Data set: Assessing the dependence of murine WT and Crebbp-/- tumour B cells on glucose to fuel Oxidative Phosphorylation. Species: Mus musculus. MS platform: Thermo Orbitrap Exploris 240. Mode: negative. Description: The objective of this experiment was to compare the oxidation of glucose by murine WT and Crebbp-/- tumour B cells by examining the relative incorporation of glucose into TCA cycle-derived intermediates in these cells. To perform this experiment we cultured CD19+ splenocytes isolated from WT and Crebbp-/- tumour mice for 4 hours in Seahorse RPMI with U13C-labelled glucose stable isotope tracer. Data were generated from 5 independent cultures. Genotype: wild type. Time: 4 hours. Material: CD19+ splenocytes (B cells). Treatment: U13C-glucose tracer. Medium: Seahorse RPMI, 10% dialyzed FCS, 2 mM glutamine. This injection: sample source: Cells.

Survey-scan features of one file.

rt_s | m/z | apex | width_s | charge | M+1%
338 | 124.122 | 9.3e5 | 5 | - | -
342 | 94.981 | 3.0e6 | 19 | - | -
342 | 170.997 | 1.0e6 | 8 | - | -
342 | 169.098 | 9.4e5 | 4 | - | -
344 | 166.054 | 7.4e6 | 10 | - | -
345 | 135.093 | 1.2e6 | 10 | - | -
345 | 172.958 | 1.1e6 | 10 | - | -
348 | 124.122 | 3.4e6 | 11 | 1 | 6
348 | 170.997 | 1.1e6 | 18 | 1 | 4
352 | 80.965 | 9.0e5 | 26 | - | -
352 | 377.142 | 7.4e5 | 141 | - | -
353 | 78.919 | 1.1e6 | 13 | - | -
354 | 94.981 | 2.9e6 | 8 | - | -
354 | 252.884 | 7.2e5 | 15 | - | -
355 | 81.046 | 1.4e6 | 9 | - | -
355 | 80.917 | 1.1e6 | 13 | - | -
355 | 254.882 | 7.3e5 | 15 | - | -
357 | 135.093 | 1.0e6 | 7 | - | -
360 | 166.054 | 8.0e6 | 15 | - | -
362 | 172.958 | 1.1e6 | 11 | - | -
363 | 80.965 | 9.3e5 | 10 | - | -
364 | 135.093 | 1.0e6 | 25 | - | -
369 | 197.808 | 1.4e6 | 4 | - | -
371 | 96.970 | 2.5e6 | 5 | - | -
373 | 226.996 | 1.9e6 | 16 | 1 | 7
373 | 170.997 | 9.2e5 | 19 | - | -
376 | 209.934 | 7.2e5 | 12 | 1 | 17
377 | 208.935 | 7.0e6 | 12 | - | -
377 | 210.932 | 2.9e6 | 9 | - | -
377 | 286.912 | 2.0e6 | 12 | - | -
377 | 232.925 | 7.2e5 | 13 | - | -
378 | 96.970 | 7.1e6 | 6 | - | -
378 | 98.967 | 2.4e6 | 7 | - | -
378 | 169.098 | 1.4e6 | 7 | - | -
378 | 92.928 | 1.1e6 | 4 | - | -
378 | 288.909 | 9.1e5 | 11 | - | -
378 | 312.908 | 2.0e6 | 16 | 1 | 27
379 | 330.919 | 2.5e6 | 17 | 1 | 24
379 | 197.808 | 8.9e5 | 6 | - | -
381 | 196.065 | 1.2e6 | 11 | 1 | 9
381 | 94.925 | 9.1e5 | 19 | - | -
382 | 96.970 | 7.4e6 | 6 | - | -
382 | 98.967 | 2.9e6 | 3 | - | -
382 | 92.928 | 1.3e6 | 6 | - | -
383 | 246.057 | 7.5e6 | 31 | 1 | 7
385 | 96.970 | 8.6e6 | 5 | - | -
389 | 96.970 | 1.0e7 | 4 | - | -
389 | 98.967 | 3.9e6 | 4 | - | -
389 | 287.052 | 8.9e5 | 6 | 1 | 11
391 | 96.970 | 1.1e7 | 4 | - | -
396 | 96.970 | 1.3e7 | 12 | 1 | 1
399 | 98.967 | 5.0e6 | 14 | 1 | 1
399 | 196.065 | 9.2e5 | 6 | - | -
401 | 94.981 | 1.7e6 | 11 | - | -
401 | 92.928 | 1.4e6 | 6 | - | -
402 | 210.932 | 1.8e6 | 3 | - | -
402 | 314.905 | 7.5e5 | 6 | 1 | 16
403 | 208.935 | 6.6e6 | 9 | - | -
403 | 286.912 | 1.9e6 | 10 | - | -
403 | 288.909 | 8.1e5 | 9 | - | -
403 | 232.925 | 7.8e5 | 10 | - | -
403 | 80.965 | 1.1e6 | 67 | - | -
405 | 226.996 | 2.5e6 | 13 | 1 | 7
405 | 94.981 | 2.2e6 | 5 | - | -
405 | 197.808 | 2.1e6 | 4 | - | -
405 | 195.811 | 1.6e6 | 4 | - | -
405 | 199.805 | 1.0e6 | 4 | - | -
405 | 245.043 | 9.3e5 | 9 | 1 | 9
406 | 170.997 | 8.6e5 | 22 | 1 | 4
408 | 166.054 | 5.7e6 | 9 | - | -
408 | 223.069 | 2.6e6 | 8 | - | -
408 | 225.066 | 8.8e5 | 8 | - | -
409 | 94.981 | 2.6e6 | 4 | - | -
410 | 187.092 | 8.6e5 | 10 | - | -
412 | 81.046 | 1.2e6 | 28 | - | -
415 | 166.054 | 6.9e6 | 7 | - | -
415 | 172.958 | 1.3e6 | 6 | - | -
420 | 166.054 | 7.2e6 | 7 | 1 | 6
420 | 172.958 | 1.6e6 | 11 | - | -
423 | 94.981 | 3.0e6 | 15 | - | -
424 | 166.054 | 6.9e6 | 7 | - | -
426 | 221.053 | 9.9e5 | 5 | - | -
430 | 221.053 | 2.2e6 | 12 | - | -
430 | 223.050 | 8.5e5 | 14 | - | -
431 | 304.135 | 1.5e6 | 9 | 1 | 4
431 | 118.051 | 1.2e6 | 7 | 1 | 5
434 | 172.958 | 1.1e6 | 12 | - | -
436 | 94.981 | 3.1e6 | 16 | - | -
438 | 124.007 | 6.1e6 | 4 | - | -
438 | 170.997 | 9.4e5 | 47 | - | -
440 | 335.095 | 1.8e6 | 22 | 1 | 10
440 | 297.973 | 1.0e6 | 8 | - | -
441 | 124.007 | 1.8e7 | 4 | - | -
442 | 163.062 | 1.3e6 | 39 | - | -
444 | 81.046 | 1.2e6 | 57 | - | -
444 | 624.066 | 1.1e6 | 9 | 1 | 14
445 | 124.007 | 2.6e7 | 9 | 1 | 2
445 | 249.022 | 4.1e6 | 10 | 1 | 5
445 | 499.051 | 2.0e6 | 9 | 1 | 10
445 | 749.081 | 8.4e5 | 8 | 1 | 22
446 | 80.965 | 1.1e6 | 56 | - | -
449 | 94.981 | 2.7e6 | 13 | - | -
449 | 175.025 | 9.0e5 | 12 | 1 | 7
450 | 271.004 | 1.6e6 | 18 | 1 | 5
450 | 310.091 | 1.3e6 | 19 | - | -
452 | 124.007 | 1.2e7 | 3 | - | -
455 | 124.007 | 8.6e6 | 7 | - | -
457 | 124.007 | 4.2e6 | 3 | - | -
458 | 94.981 | 2.8e6 | 4 | - | -
458 | 172.958 | 1.2e6 | 4 | - | -
461 | 166.054 | 5.1e6 | 48 | - | -
461 | 172.958 | 1.6e6 | 9 | - | -
462 | 194.906 | 1.4e6 | 6 | - | -
462 | 116.929 | 8.3e5 | 5 | - | -
463 | 94.981 | 3.0e6 | 8 | - | -
463 | 145.062 | 1.2e6 | 3 | - | -
467 | 94.981 | 3.1e6 | 7 | - | -
468 | 319.027 | 1.4e6 | 9 | 1 | 3
468 | 167.044 | 7.9e5 | 9 | - | -
469 | 145.062 | 6.6e6 | 7 | 1 | 6
469 | 313.113 | 9.9e5 | 7 | 1 | 12
469 | 356.150 | 9.7e5 | 8 | 1 | 14
470 | 131.046 | 2.2e6 | 4 | - | -
473 | 131.046 | 3.6e6 | 7 | 1 | 4
474 | 305.011 | 7.3e5 | 9 | - | -
475 | 346.056 | 1.0e6 | 12 | 1 | 12
476 | 116.929 | 1.1e6 | 4 | - | -
479 | 94.981 | 3.3e6 | 9 | - | -
480 | 172.958 | 1.2e6 | 7 | - | -
482 | 194.906 | 2.9e6 | 4 | - | -
483 | 146.046 | 5.6e6 | 7 | - | -
484 | 306.076 | 9.5e6 | 10 | 1 | 11
484 | 328.059 | 7.8e5 | 11 | 1 | 10
486 | 161.046 | 9.2e5 | 11 | 1 | 8
489 | 146.046 | 2.0e7 | 6 | - | -
489 | 194.906 | 1.7e6 | 4 | - | -
490 | 170.997 | 9.2e5 | 44 | 1 | 4
491 | 168.028 | 9.4e5 | 7 | - | -
492 | 146.046 | 2.2e7 | 6 | 1 | 7
492 | 315.081 | 2.7e6 | 9 | 1 | 14
492 | 357.134 | 1.5e6 | 11 | 1 | 14
492 | 128.035 | 7.7e5 | 12 | 1 | 7
492 | 337.063 | 7.2e5 | 9 | 1 | 18
493 | 81.046 | 1.0e6 | 16 | - | -
494 | 168.028 | 1.0e6 | 8 | 1 | 7
497 | 132.030 | 1.2e6 | 3 | - | -
498 | 94.981 | 2.9e6 | 7 | - | -
499 | 94.981 | 3.0e6 | 10 | - | -
499 | 174.041 | 1.1e6 | 6 | - | -
501 | 94.981 | 2.8e6 | 6 | - | -
502 | 132.030 | 1.7e7 | 6 | 1 | 6
505 | 163.062 | 1.4e6 | 59 | - | -
506 | 132.030 | 2.6e7 | 6 | 1 | 0
506 | 174.041 | 2.2e6 | 8 | 1 | 7
506 | 133.034 | 1.7e6 | 9 | 1 | 12
506 | 88.040 | 8.9e5 | 9 | 1 | 6
507 | 287.050 | 3.5e6 | 9 | 1 | 13
508 | 343.118 | 1.2e6 | 11 | 1 | 15
510 | 132.030 | 2.5e7 | 6 | - | -
510 | 80.965 | 1.0e6 | 11 | - | -
512 | 94.981 | 3.4e6 | 12 | - | -
514 | 172.958 | 2.2e6 | 4 | - | -
515 | 163.062 | 1.3e6 | 5 | - | -
515 | 194.906 | 8.3e5 | 4 | - | -
516 | 170.997 | 8.4e5 | 36 | - | -
517 | 94.981 | 4.2e6 | 10 | - | -
521 | 166.054 | 3.3e6 | 45 | - | -
523 | 172.958 | 3.8e6 | 23 | - | -
525 | 194.906 | 6.4e6 | 4 | - | -
525 | 116.929 | 2.0e6 | 4 | - | -
525 | 272.883 | 1.3e6 | 4 | - | -
525 | 195.906 | 1.1e6 | 4 | - | -
527 | 94.981 | 4.1e6 | 13 | - | -
530 | 80.965 | 9.5e5 | 33 | - | -
535 | 94.981 | 3.5e6 | 16 | 1 | 1
536 | 194.906 | 2.9e6 | 14 | - | -
537 | 145.014 | 1.2e6 | 4 | - | -
538 | 426.022 | 1.4e6 | 15 | 1 | 12
540 | 145.014 | 1.5e6 | 4 | 1 | 7
540 | 140.012 | 1.5e6 | 3 | - | -
541 | 140.012 | 4.0e6 | 3 | 1 | 2
542 | 351.100 | 8.8e5 | 7 | 1 | 10
542 | 303.013 | 7.9e5 | 6 | 1 | 5
542 | 217.989 | 7.2e5 | 6 | - | -
543 | 281.031 | 1.7e6 | 5 | 1 | 6
543 | 295.966 | 7.5e5 | 6 | - | -
545 | 237.989 | 1.5e6 | 5 | - | -
545 | 174.947 | 8.3e5 | 18 | - | -
546 | 194.946 | 6.4e6 | 5 | - | -
546 | 176.936 | 3.7e6 | 5 | - | -
546 | 78.959 | 2.2e6 | 4 | - | -
546 | 196.895 | 2.1e6 | 3 | - | -
547 | 163.062 | 1.3e6 | 13 | - | -
548 | 531.919 | 7.5e5 | 6 | - | -
549 | 96.970 | 6.5e7 | 5 | 1 | 0
549 | 196.895 | 1.0e7 | 4 | - | -
549 | 197.895 | 1.2e6 | 4 | 1 | 15
549 | 178.884 | 9.1e5 | 4 | - | -
551 | 194.946 | 5.0e7 | 9 | 1 | 0
551 | 176.936 | 3.4e7 | 8 | 1 | 0
